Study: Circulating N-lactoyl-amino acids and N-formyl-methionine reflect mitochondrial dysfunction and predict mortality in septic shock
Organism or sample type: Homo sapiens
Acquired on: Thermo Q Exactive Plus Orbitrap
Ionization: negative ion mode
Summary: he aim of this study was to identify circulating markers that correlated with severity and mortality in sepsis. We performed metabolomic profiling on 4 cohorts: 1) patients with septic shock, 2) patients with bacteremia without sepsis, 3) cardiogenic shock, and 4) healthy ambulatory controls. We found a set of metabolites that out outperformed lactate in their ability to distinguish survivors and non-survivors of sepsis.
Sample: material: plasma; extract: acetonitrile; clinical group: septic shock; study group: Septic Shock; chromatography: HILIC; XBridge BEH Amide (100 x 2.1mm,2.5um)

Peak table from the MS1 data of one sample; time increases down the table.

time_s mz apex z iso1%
285 403.122 3.0e5 - -
285 624.339 2.3e5 - -
285 182.113 1.9e5 - -
285 401.157 1.5e5 - -
285 344.073 1.1e5 - -
285 297.146 1.1e5 - -
285 211.001 9.9e4 - -
285 269.060 9.1e4 - -
285 127.051 8.5e4 - -
285 284.051 6.3e4 - -
285 585.200 6.2e4 - -
285 325.077 4.1e4 - -
285 205.119 4.0e4 - -
286 468.171 9.8e5 1 16
286 262.070 7.5e5 1 13
286 383.123 5.8e5 1 14
286 214.102 3.8e5 - -
286 343.188 3.4e5 - -
286 466.205 3.4e5 - -
286 464.240 2.8e5 - -
286 163.040 2.0e5 - -
286 242.078 1.8e5 - -
286 202.049 1.8e5 - -
286 590.109 1.4e5 - -
286 561.120 1.2e5 - -
286 405.104 1.2e5 - -
286 403.027 1.1e5 - -
286 181.064 1.0e5 - -
286 401.062 7.4e4 - -
286 399.096 7.2e4 - -
286 107.050 7.1e4 - -
286 339.056 7.0e4 - -
286 267.010 6.6e4 - -
286 351.104 6.6e4 - -
286 116.025 3.7e4 - -
286 152.010 3.6e4 - -
287 385.088 8.7e5 1 13
287 116.929 7.1e5 - -
287 111.031 3.0e5 - -
287 112.015 3.0e5 - -
287 365.071 2.6e5 - -
287 258.075 2.3e5 - -
287 397.116 2.0e5 - -
287 410.147 1.9e5 - -
287 140.023 1.8e5 - -
287 239.991 1.7e5 - -
287 592.075 1.7e5 - -
287 238.025 1.2e5 - -
287 166.003 1.0e5 - -
287 119.050 8.9e4 - -
287 93.035 8.8e4 - -
287 208.061 7.5e4 - -
287 278.044 7.4e4 - -
287 467.091 7.3e4 - -
287 373.044 6.2e4 - -
287 236.002 5.5e4 - -
287 166.029 5.1e4 - -
287 361.007 4.3e4 - -
287 272.062 4.2e4 - -
287 324.072 4.0e4 - -
287 94.030 3.7e4 - -
288 103.004 8.9e5 - -
288 264.035 3.8e5 - -
288 488.160 2.6e5 - -
288 326.107 2.3e5 - -
288 612.227 2.0e5 - -
288 218.033 2.0e5 - -
288 736.131 1.6e5 - -
288 122.000 1.4e5 - -
288 277.074 1.4e5 - -
288 339.092 1.3e5 - -
288 379.069 8.1e4 - -
288 381.156 7.7e4 - -
288 359.119 6.9e4 - -
288 409.151 6.6e4 - -
288 192.030 6.2e4 - -
288 287.077 5.6e4 - -
288 135.971 4.3e4 - -
288 205.052 3.7e4 - -
288 331.071 3.4e4 - -
290 82.954 8.3e5 - -
290 675.165 7.9e5 - -
290 531.109 7.2e5 - -
290 329.088 4.9e5 1 12
290 191.020 4.2e5 - -
290 529.144 2.2e5 - -
290 278.981 1.3e5 - -
290 384.047 8.5e4 - -
290 88.988 7.8e4 - -
290 171.066 6.0e4 - -
290 240.080 4.9e4 - -
290 123.056 4.8e4 - -
290 115.004 4.2e4 - -
291 348.070 8.6e5 - -
291 150.056 7.6e5 - -
291 513.141 4.7e5 - -
291 389.084 4.4e5 - -
291 426.013 3.5e5 - -
291 134.028 2.6e5 - -
291 362.065 2.1e5 - -
291 483.148 2.0e5 - -
291 200.969 1.7e5 - -
291 152.996 1.7e5 - -
291 136.007 1.4e5 - -
291 454.092 1.4e5 - -
291 145.014 1.2e5 - -
291 200.986 1.1e5 - -
291 547.179 1.1e5 - -
291 112.937 1.1e5 - -
291 80.965 9.1e4 - -
291 125.900 8.6e4 - -
291 327.065 8.5e4 - -
291 536.162 8.4e4 - -
291 364.062 8.1e4 - -
291 102.064 7.9e4 - -
291 156.012 7.8e4 - -
291 111.009 7.5e4 - -
291 187.036 4.1e4 - -
292 105.019 5.9e5 - -
292 98.025 5.0e5 - -
292 198.075 4.2e5 - -
292 431.119 3.8e5 - -
292 296.135 3.6e5 - -
292 117.069 3.3e5 - -
292 204.088 2.8e5 - -
292 329.029 2.2e5 - -
292 620.082 1.8e5 - -
292 473.141 1.6e5 - -
292 455.131 1.5e5 - -
292 745.096 1.2e5 - -
292 194.906 1.1e5 - -
292 343.995 7.3e4 - -
292 292.034 6.5e4 - -
292 132.020 5.5e4 - -
292 247.082 3.8e4 - -
292 263.018 3.6e4 - -
293 326.109 5.9e5 1 11
293 227.961 5.0e5 - -
293 74.025 5.0e5 - -
293 291.109 4.7e5 - -
293 124.002 4.7e5 - -
293 193.018 2.3e5 - -
293 189.040 2.2e5 - -
293 104.036 2.0e5 - -
293 176.056 1.9e5 - -
293 129.032 1.9e5 - -
293 307.047 1.9e5 - -
293 84.046 1.2e5 - -
293 156.053 1.0e5 - -
293 206.960 7.7e4 - -
293 110.061 3.7e4 - -
294 281.067 5.1e5 - -
294 499.052 4.6e5 - -
294 521.033 4.6e5 - -
294 418.001 3.6e5 - -
294 275.032 2.9e5 - -
294 543.015 2.5e5 - -
294 286.978 2.4e5 - -
294 345.097 2.4e5 - -
294 98.949 1.6e5 - -
294 349.125 1.5e5 - -
294 174.077 1.5e5 - -
294 253.072 1.3e5 - -
294 677.323 1.2e5 - -
294 396.018 1.1e5 - -
294 210.038 1.1e5 - -
294 334.095 1.0e5 - -
294 123.991 8.0e4 - -
294 150.017 6.9e4 - -
294 191.108 6.0e4 - -
294 365.090 5.4e4 - -
294 147.043 4.9e4 - -
295 334.081 2.6e5 - -
295 417.155 2.5e5 - -
295 423.175 1.6e5 - -
295 564.997 1.5e5 - -
295 338.109 1.5e5 - -
295 164.000 1.4e5 - -
295 353.007 1.2e5 - -
295 364.092 1.0e5 - -
295 357.110 8.0e4 - -
295 310.009 6.3e4 - -
295 94.005 5.6e4 - -
295 223.098 5.3e4 - -
295 149.945 3.2e4 - -
295 373.044 3.1e4 - -
297 633.298 8.8e5 1 24
297 399.130 6.5e5 1 15
297 529.192 5.3e5 - -
297 292.140 4.5e5 1 16
297 298.160 3.1e5 - -
297 264.093 2.8e5 - -
297 181.966 1.6e5 - -
297 208.985 1.2e5 - -
297 114.936 1.1e5 - -
297 100.946 5.5e4 - -
297 174.105 4.6e4 - -
297 337.095 4.5e4 - -
298 102.056 8.0e5 - -
298 292.072 4.2e5 - -
298 301.057 2.6e5 - -
298 327.030 1.7e5 - -
298 106.041 7.9e4 - -
298 158.989 5.4e4 - -
298 252.016 5.0e4 - -
298 183.963 4.6e4 - -
299 247.093 5.2e5 - -
299 299.089 3.5e5 - -
299 390.107 1.2e5 - -
299 138.020 1.0e5 - -
299 247.040 9.0e4 - -
299 202.109 7.1e4 - -
300 206.010 7.0e5 - -
300 85.030 5.6e5 - -
300 142.020 4.5e5 - -
300 261.029 3.5e5 - -
300 84.951 3.3e5 - -
300 245.043 3.3e5 - -
300 262.037 2.0e5 - -
300 288.014 1.3e5 - -
300 108.029 1.1e5 - -
300 671.275 1.1e5 - -
300 332.129 1.0e5 - -
301 82.954 9.3e5 - -
301 163.025 9.2e5 - -
301 142.051 9.0e5 - -
301 78.986 3.7e5 - -
301 340.125 3.0e5 - -
301 278.062 2.8e5 - -
301 210.075 2.8e5 - -
301 115.053 1.9e5 - -
301 365.113 1.9e5 - -
301 136.077 1.5e5 - -
302 125.024 9.5e5 - -
302 146.082 9.2e5 - -
302 314.155 9.2e5 - -
302 248.072 8.2e5 - -
302 364.161 7.8e5 1 24
302 125.007 7.8e5 - -
302 217.048 7.3e5 - -
302 299.136 6.9e5 - -
302 175.025 6.8e5 - -
302 111.020 5.7e5 - -
302 309.102 4.6e5 - -
302 73.020 4.0e5 - -
302 326.146 3.8e5 - -
302 125.004 3.3e5 - -
302 454.093 2.8e5 - -
302 306.086 2.7e5 - -
302 172.098 2.7e5 - -
302 142.014 2.4e5 - -
302 512.171 2.2e5 - -
302 309.088 2.1e5 - -
302 280.086 1.9e5 - -
302 332.166 1.8e5 - -
302 169.062 1.4e5 - -
302 312.086 1.0e5 - -
304 171.077 9.4e5 - -
304 185.057 8.2e5 - -
304 222.047 7.6e5 - -
304 296.135 6.3e5 - -
304 259.013 6.0e5 - -
304 357.161 5.4e5 - -
304 370.181 5.3e5 - -
304 506.151 5.2e5 - -
304 327.091 4.7e5 - -
304 459.198 4.2e5 - -
304 383.133 4.1e5 - -
304 219.046 3.5e5 - -
304 375.130 3.2e5 - -
304 278.118 3.2e5 - -
304 201.113 3.0e5 - -
304 241.093 2.1e5 - -
304 302.155 2.1e5 - -
304 270.092 2.1e5 - -
304 199.098 1.8e5 - -
304 353.120 1.7e5 - -
304 172.073 1.7e5 - -
304 193.035 1.6e5 - -
304 423.199 1.6e5 - -
304 112.040 1.5e5 - -
304 199.061 1.3e5 - -
304 335.649 1.3e5 - -
304 209.067 1.1e5 - -
304 81.953 1.0e5 - -
305 244.094 9.1e5 - -
305 624.339 6.4e5 1 33
305 272.098 6.1e5 - -
305 275.108 6.0e5 - -
305 497.749 5.3e5 - -
305 185.067 4.6e5 - -
305 241.081 3.6e5 - -
305 110.045 3.3e5 - -
305 367.144 2.9e5 - -
305 92.038 2.6e5 - -
305 128.005 2.4e5 - -
305 86.025 1.6e5 - -
305 369.121 1.3e5 - -
305 87.020 1.1e5 - -
305 375.141 8.8e4 - -
305 141.013 8.5e4 - -
306 325.125 7.5e5 - -
306 417.155 7.4e5 - -
306 143.023 5.3e5 - -
306 312.094 4.9e5 - -
306 127.001 3.8e5 - -
306 559.209 3.7e5 - -
306 223.056 3.7e5 - -
306 318.113 2.6e5 - -
306 217.083 2.3e5 - -
306 264.072 2.2e5 - -
306 293.176 2.0e5 - -
306 107.042 1.9e5 - -
306 307.084 1.6e5 - -
306 178.978 1.6e5 - -
306 377.146 1.5e5 - -
306 225.054 1.5e5 - -
306 127.015 1.3e5 - -
306 246.981 1.1e5 - -
307 145.062 9.6e5 - -
307 179.063 6.2e5 - -
307 173.093 4.0e5 - -
307 485.167 2.9e5 - -
307 114.936 1.5e5 - -
307 96.009 1.4e5 - -
307 156.067 1.3e5 - -
307 100.004 1.1e5 - -
308 316.126 3.4e5 - -
308 329.109 3.1e5 - -
308 158.046 1.9e5 - -
308 205.052 1.9e5 - -
308 277.087 1.8e5 - -
308 335.129 1.7e5 - -
308 400.690 1.3e5 - -
308 226.083 1.3e5 - -
308 148.063 1.2e5 - -
308 179.073 9.8e4 - -
308 381.150 8.5e4 - -
309 104.035 9.6e5 - -
309 321.113 9.4e5 - -
309 99.009 8.6e5 - -
309 202.120 8.5e5 - -
309 225.061 6.5e5 - -
309 364.137 6.1e5 - -
309 102.046 5.7e5 - -
309 139.051 5.7e5 - -
309 171.066 4.5e5 - -
309 159.077 4.1e5 - -
309 120.057 3.8e5 - -
309 117.033 3.7e5 - -
309 271.067 3.4e5 - -
309 369.110 3.4e5 - -
309 156.027 3.4e5 - -
309 243.124 3.4e5 - -
309 407.096 3.3e5 - -
309 321.080 2.9e5 - -
309 401.075 2.7e5 - -
309 227.079 2.5e5 - -
309 91.059 2.3e5 - -
309 84.009 2.2e5 - -
309 197.082 1.9e5 - -
309 121.033 1.8e5 - -
309 344.655 1.6e5 - -
309 327.100 1.5e5 - -
309 558.210 1.4e5 - -
311 269.088 9.3e5 - -
311 97.030 9.1e5 - -
311 122.045 9.0e5 - -
311 115.040 7.8e5 - -
311 378.151 7.8e5 - -
311 117.019 7.7e5 - -
311 76.040 7.3e5 - -
311 553.189 6.5e5 1 13
311 112.017 6.1e5 - -
311 77.016 6.0e5 - -
311 99.045 5.3e5 - -
311 231.082 5.3e5 - -
311 107.035 4.8e5 - -
311 425.141 4.3e5 - -
311 261.059 3.9e5 - -
311 81.035 3.6e5 - -
311 370.156 3.4e5 - -
311 152.056 3.3e5 - -
311 94.039 3.2e5 - -
311 120.045 3.1e5 - -
311 92.038 3.0e5 - -
311 121.039 3.0e5 - -
311 169.070 2.7e5 - -
311 153.059 2.6e5 - -
311 104.062 2.5e5 - -
311 207.051 2.5e5 - -
311 91.004 2.4e5 - -
311 86.052 2.2e5 - -
311 183.060 2.1e5 - -
311 204.051 2.0e5 - -
311 552.192 1.9e5 - -
311 99.028 1.9e5 - -
311 431.161 1.6e5 - -
311 114.992 1.6e5 - -
311 151.059 1.2e5 - -
